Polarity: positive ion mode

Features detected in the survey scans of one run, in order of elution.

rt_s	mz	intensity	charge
667	507.229	2.0e1	-
669	701.314	6.4e1	-
669	1065.325	3.2e1	-
669	558.125	7.9e1	-
669	229.041	3.1e1	-
669	1031.395	3.1e1	-
669	1067.331	1.8e1	-
670	113.965	3.6e1	-
670	281.078	2.0e1	-
670	111.522	1.8e1	-
670	600.135	1.5e1	-
670	559.131	6.7e1	-
670	494.291	3.4e1	-
670	469.095	2.9e1	-
670	130.968	2.2e1	-
671	561.134	7.0e1	-
671	467.089	3.9e1	-
671	563.121	2.3e1	-
671	184.988	1.8e1	-
671	247.045	1.6e1	-
671	1036.364	1.6e1	-
671	500.242	5.4e1	-
671	460.256	2.1e1	-
671	115.966	1.9e1	-
672	158.004	2.2e1	-
672	128.950	1.8e1	-
674	997.535	8.2e1	-
674	548.248	5.0e1	-
674	287.615	4.2e1	-
674	620.219	2.6e1	-
674	622.215	2.3e1	-
674	558.247	1.8e1	-
674	410.160	1.5e1	-
674	549.752	1.4e1	-
675	619.208	4.1e1	-
675	288.619	2.9e1	-
675	412.185	7.1e1	-
675	240.095	4.1e1	-
675	335.149	2.1e1	-
676	634.147	3.8e1	-
676	141.963	3.7e1	-
676	158.001	2.7e1	-
676	370.136	1.6e1	-
676	638.141	1.6e1	-
676	520.994	1.8e1	-
677	602.217	2.9e1	-
677	111.521	2.2e1	-
678	632.144	7.2e1	-
678	240.090	3.3e1	-
678	596.262	5.7e1	-
678	1057.515	4.2e1	-
678	573.199	1.7e1	-
679	619.190	3.2e1	-
679	440.249	2.8e1	-
679	1150.399	1.4e1	-
679	601.217	7.1e1	-
679	1056.533	6.7e1	-
679	637.154	5.4e1	-
679	568.181	4.9e1	-
679	539.258	4.8e1	-
679	413.187	2.2e1	-
680	286.108	2.6e1	-
680	1149.413	1.9e1	-
680	574.205	1.5e1	-
680	560.334	8.6e1	-
680	569.197	3.2e1	-
680	1036.509	3.0e1	-
681	110.020	2.6e1	-
681	553.231	2.5e1	-
681	431.160	1.8e1	-
681	110.022	2.5e1	-
681	263.226	2.2e1	-
682	337.256	8.3e1	-
682	482.288	8.4e1	-
682	544.225	3.1e1	-
682	582.235	1.6e1	-
683	602.221	1.8e1	-
683	533.301	1.7e1	-
683	262.216	1.5e1	-
684	141.964	3.2e1	-
684	483.296	1.8e1	-
684	406.151	1.6e1	-
685	560.345	5.3e1	-
686	128.954	2.1e1	-
686	184.981	2.0e1	-
686	115.967	2.0e1	-
686	275.188	6.3e1	-
686	559.142	3.6e1	-
687	482.284	7.2e1	-
687	460.249	7.0e1	1
687	561.136	5.8e1	-
687	558.127	4.8e1	-
687	500.237	4.7e1	-
687	560.126	3.1e1	-
687	315.183	2.9e1	-
687	469.085	2.1e1	-
687	130.970	1.8e1	-
687	101.075	1.6e1	-
688	1011.423	7.0e1	1
688	1009.415	3.7e1	-
688	1035.404	1.8e1	-
689	259.198	4.7e1	-
689	563.138	4.1e1	-
689	1037.387	1.5e1	-
689	302.959	1.4e1	-
690	997.543	5.5e1	-
690	1013.435	5.3e1	-
690	1027.498	3.1e1	-
690	619.204	2.9e1	-
690	1065.329	2.8e1	-
690	540.708	2.3e1	-
690	548.755	1.4e1	-
690	412.181	5.9e1	-
690	1024.488	5.6e1	-
690	1039.581	4.8e1	-
690	334.224	4.7e1	-
690	530.207	4.4e1	-
690	998.535	3.5e1	-
690	287.614	3.3e1	-
690	184.987	2.5e1	-
690	300.961	2.1e1	-
690	472.224	1.6e1	-
691	559.133	3.3e1	-
691	288.615	3.0e1	-
691	413.185	2.8e1	-
691	525.708	1.7e1	-
691	564.147	1.5e1	-
692	471.214	5.9e1	-
692	508.236	6.5e1	-
692	530.218	3.2e1	-
692	186.984	1.6e1	-
693	561.149	5.2e1	-
693	1014.457	2.4e1	-
693	993.524	1.6e1	-
693	112.519	1.6e1	-
694	1056.536	7.8e1	-
694	405.238	3.5e1	-
694	130.969	2.2e1	-
694	115.970	1.9e1	-
694	525.248	1.9e1	-
694	1083.434	1.8e1	-
694	243.202	5.2e1	-
694	553.223	3.7e1	-
695	568.191	8.8e1	-
695	431.163	4.2e1	-
695	286.109	3.0e1	-
695	540.227	2.8e1	-
695	501.249	2.4e1	-
695	574.207	1.9e1	-
695	1085.424	1.5e1	-
695	511.217	5.7e1	-
695	571.198	4.7e1	-
695	498.279	3.3e1	-
695	1082.453	3.1e1	-
695	279.217	2.3e1	-
696	452.204	6.2e1	-
696	569.191	6.2e1	-
696	516.286	2.5e1	-
696	139.986	2.6e1	-
696	619.202	2.4e1	-
697	110.020	2.5e1	-
698	406.151	2.0e1	-
698	405.238	2.8e1	-
698	601.226	2.2e1	-
699	677.315	2.5e1	-
699	544.234	2.5e1	-
699	568.195	5.5e1	-
699	130.972	1.9e1	-
699	540.253	1.9e1	-
700	580.244	4.9e1	-
700	269.159	1.7e1	-
701	158.962	5.7e1	-
701	113.968	3.8e1	-
702	619.238	8.6e1	-
702	112.518	2.0e1	-
704	101.075	1.8e1	-
704	184.976	3.1e1	-
704	128.957	2.3e1	-
705	100.514	2.8e1	-
706	335.133	3.1e1	-
707	454.263	6.6e1	1
708	904.432	1.5e1	1
708	545.343	4.2e1	-
708	115.968	2.4e1	-
709	140.997	1.9e1	-
709	184.986	2.8e1	-
710	139.990	4.4e1	-
712	158.961	5.4e1	-
713	465.219	1.5e1	-
713	471.215	6.0e1	-
713	141.960	3.7e1	-
714	529.216	3.6e1	-
714	507.234	7.1e1	-
714	455.185	6.0e1	-
714	497.311	4.9e1	-
714	490.225	3.7e1	-
714	115.969	2.2e1	-
714	101.076	1.7e1	-
714	469.109	1.5e1	-
715	186.978	2.1e1	-
